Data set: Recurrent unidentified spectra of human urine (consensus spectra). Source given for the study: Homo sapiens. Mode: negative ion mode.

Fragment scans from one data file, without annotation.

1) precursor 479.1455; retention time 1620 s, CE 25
187.0057/7, 206.8966/6, 208.8686/10, 274.8846/18, 479.1446/1000

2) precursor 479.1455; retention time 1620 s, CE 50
96.9586/21, 126.9038/1000, 206.8967/30, 479.1446/328

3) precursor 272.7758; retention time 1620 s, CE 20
83.0241/9, 112.9846/7, 116.9276/7, 126.9043/168, 131.0353/9, 136.8936/6, 187.0063/31, 193.0501/53, 193.0863/17, 199.9581/25, 204.9027/11, 216.0272/11, 229.1593/105, 238.0771/30, 272.7754/1000

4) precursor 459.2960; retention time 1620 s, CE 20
61.9880/7, 102.9565/9, 119.9469/69, 129.9756/28, 146.9658/19, 187.9343/10, 197.9631/10, 238.9315/6, 254.8279/19, 255.9220/19, 264.8567/11, 322.8156/18, 323.8142/6, 459.2942/1000

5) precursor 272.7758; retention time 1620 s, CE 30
83.0241/52, 96.9592/19, 116.9275/41, 126.9044/848, 131.0354/33, 159.0444/20, 187.0064/30, 193.0501/111, 193.0863/52, 229.1594/203, 272.7754/1000

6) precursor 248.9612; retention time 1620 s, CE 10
112.9854/1000, 152.9778/35, 154.9735/34, 180.9729/76, 248.9602/33

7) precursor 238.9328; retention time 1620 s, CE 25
102.9566/1000, 112.9854/84, 115.9204/47, 116.9283/52, 170.9592/40, 194.9058/64

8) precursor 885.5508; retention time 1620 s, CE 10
885.5491/1000

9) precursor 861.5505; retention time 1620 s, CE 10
861.5491/1000

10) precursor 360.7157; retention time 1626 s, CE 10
157.0113/6, 360.7146/1000

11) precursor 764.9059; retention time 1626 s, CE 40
61.9882/94, 84.9905/56, 92.9278/48, 94.9249/59, 102.9565/38, 119.9469/72, 121.9437/23, 129.9755/21, 134.9629/77, 134.9874/189, 146.9659/111, 162.8417/26, 184.9842/30, 200.9547/1000, 220.8715/27, 281.8474/25

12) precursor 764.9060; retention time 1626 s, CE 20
134.9874/90, 146.9658/28, 200.9547/1000, 366.9403/46
